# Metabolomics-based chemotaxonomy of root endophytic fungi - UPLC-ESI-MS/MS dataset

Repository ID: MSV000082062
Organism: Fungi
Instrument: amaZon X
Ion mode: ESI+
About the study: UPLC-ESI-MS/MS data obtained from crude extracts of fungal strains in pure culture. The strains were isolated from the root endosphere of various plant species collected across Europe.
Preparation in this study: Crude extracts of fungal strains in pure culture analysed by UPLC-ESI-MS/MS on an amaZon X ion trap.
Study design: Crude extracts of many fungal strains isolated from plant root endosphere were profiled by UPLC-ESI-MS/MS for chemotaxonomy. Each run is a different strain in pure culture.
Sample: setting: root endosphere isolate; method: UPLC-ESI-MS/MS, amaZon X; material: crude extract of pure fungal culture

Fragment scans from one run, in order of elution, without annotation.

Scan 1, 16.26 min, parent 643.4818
strong (>30%): 473.2200 599.2717 475.1709 641.2837
medium (5-30%): 474.2611 556.2864 427.2261 585.3972 581.2881 639.4238 537.2611 555.2080 429.3038 476.1987 303.1162 433.2263 511.1596 557.3798 625.5430 626.2966 600.3270 582.1773

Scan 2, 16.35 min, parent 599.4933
strong (>30%): 313.1564 433.2961 555.1707
medium (5-30%): 537.2722 597.3405 255.1445 580.4390 314.1896 271.1273 415.3303 323.2361 319.2118 467.2039 555.4060 583.4507 553.3276 565.4623 371.1674 177.1195 468.2765 581.3436 597.6917

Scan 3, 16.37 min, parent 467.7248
strong (>30%): 239.0512 283.0651 423.1935 421.3228 284.2021 315.3699 451.2415 196.1782 452.3239 259.1229 361.1177 215.0128 339.1232 151.1235 420.8468 310.9985 405.1669
medium (5-30%): 201.1781 449.3739 451.4995 409.3261 236.0346

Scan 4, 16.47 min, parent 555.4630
strong (>30%): 511.2457 519.3676 408.0317 423.1869 537.3254
medium (5-30%): 520.4300 494.5218 372.2751 177.0638 539.2820 311.2012 300.2037 518.2422 347.0087 273.0855 467.1487 512.0378 379.2641 483.2534 536.2408 371.1007 528.5531

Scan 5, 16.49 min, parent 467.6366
strong (>30%): 283.1435 239.1018 451.2724 421.3037 423.2290 452.1692 449.3355 339.1397
medium (5-30%): 259.0916 420.1244 215.1627 422.2673 228.7724 465.2043 449.0759 337.1111 448.4622 311.1452 420.9469 405.1526 161.1945 196.1001

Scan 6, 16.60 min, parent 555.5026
strong (>30%): 511.2114 407.9910 327.1286 371.2065 347.1005
medium (5-30%): 537.0519 467.1247 381.1533 449.9952 301.9944 540.1467 536.4235 501.7722 425.3310 303.1155 379.1011 509.2669 512.2122 523.9952 545.8970 442.0844 221.2003

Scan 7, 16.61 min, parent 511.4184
strong (>30%): 283.1176 507.2253 303.1513 327.1068 467.1949 495.2646 493.2212 465.2800 449.1986
medium (5-30%): 466.2660 467.4062 301.2684 284.3072 492.3630 256.2847 361.2082 508.3079 483.3040 262.1171 383.2053 491.4680 480.1918

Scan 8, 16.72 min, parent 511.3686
strong (>30%): 467.2280 327.0962 283.1753 256.2577 259.1097 465.3463
medium (5-30%): 495.3766 492.2555 494.3497 177.0084 440.4904 301.0343 449.2742 303.2333 468.2778 495.0449 425.3031 361.0163 466.3857 215.0703 491.5567 466.5634

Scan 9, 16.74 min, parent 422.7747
strong (>30%): 336.2627 337.2548 134.0846
medium (5-30%): 148.1014 350.2833 322.2405 338.2895 377.3053 296.2072 351.3308 135.1159 195.1104
weak (<5%): 378.2931

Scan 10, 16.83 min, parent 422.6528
strong (>30%): 336.2682 337.2496
medium (5-30%): 134.0843 148.0819 350.2323 351.2280
weak (<5%): 322.2368 323.1809 338.1659 377.2436 296.2761

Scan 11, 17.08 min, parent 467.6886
strong (>30%): 423.1556 239.0381 355.1049 283.0841 451.1566 339.1671 451.3440 421.2106 161.0927 405.2371 285.1233 215.0483 241.0845 452.1220 449.1878 419.2092 317.2332 198.8994
medium (5-30%): 444.8803 259.1236 149.1376 406.1490

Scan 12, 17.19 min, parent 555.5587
strong (>30%): 511.1922 408.0262 551.3076 351.9709 467.1216
medium (5-30%): 371.2045 553.3231 537.4657 423.1857 222.0136 538.3757 327.1064 409.0804 512.1440 511.3474 539.3397 259.0489 297.1789 512.3589 493.0861 424.3901 361.1422

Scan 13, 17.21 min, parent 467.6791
strong (>30%): 421.3313 239.1095 463.2804 423.1533 451.2976 283.1180 464.2751 259.1560
medium (5-30%): 450.1775 449.3703 161.1601 385.2188 409.3536 236.0811 299.2408 379.1192 335.1233 191.2253 311.0607 422.3137 440.2864 339.1576

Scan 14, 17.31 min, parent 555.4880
strong (>30%): 511.2135 407.9583 538.5210 493.2155 300.2060 329.1155
medium (5-30%): 371.1173 539.2956 222.0306 537.3582 512.2060 328.1852 327.1312 483.1779 317.0392 227.1911 468.2342 283.2502 362.3031 467.2328 257.0877 526.5470

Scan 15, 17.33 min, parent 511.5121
strong (>30%): 283.1430 467.1573 327.1562 495.1687
medium (5-30%): 496.3802 465.2631 493.4213 494.5026 373.3039 395.1495 328.2299 453.3084 442.0548 423.1552 261.1780 335.1423 507.3044 303.1138 256.3122 468.2907 259.1018 343.3237

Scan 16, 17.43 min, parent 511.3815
strong (>30%): 467.1688 327.2211 283.1395 405.1951 303.1879
medium (5-30%): 369.2095 450.2838 423.2162 493.1770 466.3086 495.3088 425.1529 469.1642 215.0031 494.2614 468.1895 465.2113 425.6801 492.4544 494.9968 428.1432 247.1506

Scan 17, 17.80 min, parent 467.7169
strong (>30%): 339.1530 337.1943 327.2701 423.1605 283.1461 433.2449 338.2101 198.9705 463.3063 385.1150 354.2129 421.2576 445.1245 265.0274
medium (5-30%): 176.9891 328.2728 184.9318 355.0724 300.2898 420.2176 239.0743 446.3499

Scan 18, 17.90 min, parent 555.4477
strong (>30%): 511.1862 537.2380 531.8613 493.2631 467.1975
medium (5-30%): 536.4849 301.0769 537.9415 288.9634 449.1076 382.3358 510.4322 222.0117 512.1823 513.9839 510.0560 361.1699 530.1155 501.5565 235.0186 507.2167 530.7128

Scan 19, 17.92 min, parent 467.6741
strong (>30%): 466.1616 451.2457 339.2502 337.1085 334.1719 464.4014 464.7889 463.7241 259.1632 463.3240 459.2820 462.7294 447.3310 283.1799 445.2824 338.1136 446.1582 463.0594 429.3035 461.1993 419.3345 449.3170

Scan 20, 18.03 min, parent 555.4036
strong (>30%): 511.2173 537.1828 265.1471 222.0762 535.7526 536.1600 512.3273 491.1157 371.2080 536.3904 313.1476 493.2493
medium (5-30%): 423.1772 507.8599 366.9865 513.9285 371.0167 442.2411 324.9612 460.8978 460.3657 538.6424

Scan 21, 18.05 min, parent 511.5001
strong (>30%): 467.2307 492.4887 461.3166 420.2638 418.2609 493.0653 509.1817
medium (5-30%): 327.1900 412.9515 449.2150 478.4254 502.4223 283.2325 410.1720 303.1318 486.3901 314.2092 406.1155 493.3492 506.0054 494.4256 468.3094

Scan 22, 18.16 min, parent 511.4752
strong (>30%): 495.2693 467.1876 472.7150 485.4724 509.8033 492.9519 507.6997 327.2349 343.1799 493.4222 491.0586 488.6553 465.9590 470.0518 371.0745 486.6609 377.3344 509.1118 508.2944 375.1554 303.0201 283.2108

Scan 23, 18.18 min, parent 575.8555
strong (>30%): 245.1980 313.2361 319.2230 572.8821 556.9330 383.2130 559.2451 239.2104 552.2487 175.1341 446.1169 526.8969 295.2324 557.5012 393.2294 528.3981 501.4626 556.2532 554.9417 514.3172 423.4594 494.2095

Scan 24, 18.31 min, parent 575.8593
strong (>30%): 313.2247 533.1110 553.7290 533.2594 248.9142 263.1923 239.1217 547.1040 571.1155 427.1850
medium (5-30%): 339.2128 556.5955 552.5067 516.6786 556.9965 551.4282 547.4681 554.2292 479.4398 417.1648 569.6181 359.3030

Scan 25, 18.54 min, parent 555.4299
strong (>30%): 455.2285 511.1590 512.1432 234.9692 513.1689 498.1483 496.0989 525.3179 534.7208 537.1068 535.9741 420.9928 536.3271 467.2983 493.1429 539.8487 449.2175 495.3252 497.1548 362.8349 537.9735 405.2069

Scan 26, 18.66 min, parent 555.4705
strong (>30%): 511.1516 496.1087 423.1944 512.1882 536.3296 493.9576 433.1556 493.1658 467.2088 534.2351 484.9288
medium (5-30%): 539.7139 536.0131 553.8055 497.1478 449.1410 454.8364 362.9591 538.0870 531.6600 532.7451 492.4027

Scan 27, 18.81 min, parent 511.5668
strong (>30%): 467.2603 493.2539 463.7733 491.6679 495.2191 384.8849 492.9035 496.1834 411.9340 497.5284 487.8113 506.5342 490.1124 505.0829 241.8353 473.2125
medium (5-30%): 323.0246 466.9218 504.1832 489.6533 488.0236 482.3286

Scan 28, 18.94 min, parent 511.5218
strong (>30%): 423.2260 467.1770 493.1383 489.5869 466.0028 464.8738 488.4849 491.8795 452.0341 494.9682 486.5130 488.8054 507.0479 448.9600 484.0014 322.9326 463.9434
medium (5-30%): 449.1542 504.4931 385.0199 335.1339 282.0092

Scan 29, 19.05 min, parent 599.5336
strong (>30%): 582.0720 386.6772 554.7097 578.0225 458.9601 558.3030 537.0842 423.0963 556.2402 579.8655 511.1856 464.1168 516.1470 571.4594 559.4279
medium (5-30%): 536.4594 405.2715 568.8665 556.7413 482.9277 450.2421 518.8651

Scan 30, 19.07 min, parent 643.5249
strong (>30%): 640.2103 243.0531 615.4882 598.0734 581.1782 599.1588 583.5249 375.1158 352.0219 583.1781 599.4046 391.2091 283.1781 554.2426 567.1782 588.9589 333.2090 561.4258 567.8031 592.0223 601.0284 450.1783

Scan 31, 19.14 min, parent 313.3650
strong (>30%): 109.0975 238.9930 257.2865 294.9812 293.8781
medium (5-30%): 239.1159 223.2092 295.9813 245.0219 309.3341 297.3347 291.0975 250.0216 151.0841 164.0823 145.0805 166.1153 169.1464 173.1781 253.2092 163.1654 249.2726

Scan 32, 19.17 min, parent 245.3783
strong (>30%): 217.0585 120.0666 186.1829
medium (5-30%): 227.2224 209.0693 144.1147 185.0319 119.1465 203.0852 177.1779 200.9366 215.0845 229.9282 227.8655 201.0881 121.0530 229.0217 161.1779
weak (<5%): 189.0531 203.8346 110.9904

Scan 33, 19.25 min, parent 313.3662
strong (>30%): 239.1565 109.0293 295.2738 219.2079 111.0751 237.0849 163.2049 257.2419 285.0552 256.9658 288.7407 251.0530 124.0213 292.9594 113.0220 181.0818 278.9597
medium (5-30%): 125.1511 297.9919 305.8658 293.8705 294.1222

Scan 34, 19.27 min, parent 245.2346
strong (>30%): 120.0264 217.1185
medium (5-30%): 152.9796 203.8941 203.1508 187.0531 172.9348 228.2111 221.0856 172.1780 196.1156 206.9905 199.0846 215.9906 225.1956 185.1159 186.0534
weak (<5%): 189.0530 191.0211 209.0224

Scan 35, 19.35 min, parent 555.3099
strong (>30%): 537.1552 511.1161 537.3082 536.0906 493.5058 523.4943 515.6193 423.0229 423.2804 333.9293 363.9285 490.8558 539.2425 450.2407 507.4906 526.5844 527.5843 432.1154 301.1782 442.0221 540.8356 439.0844
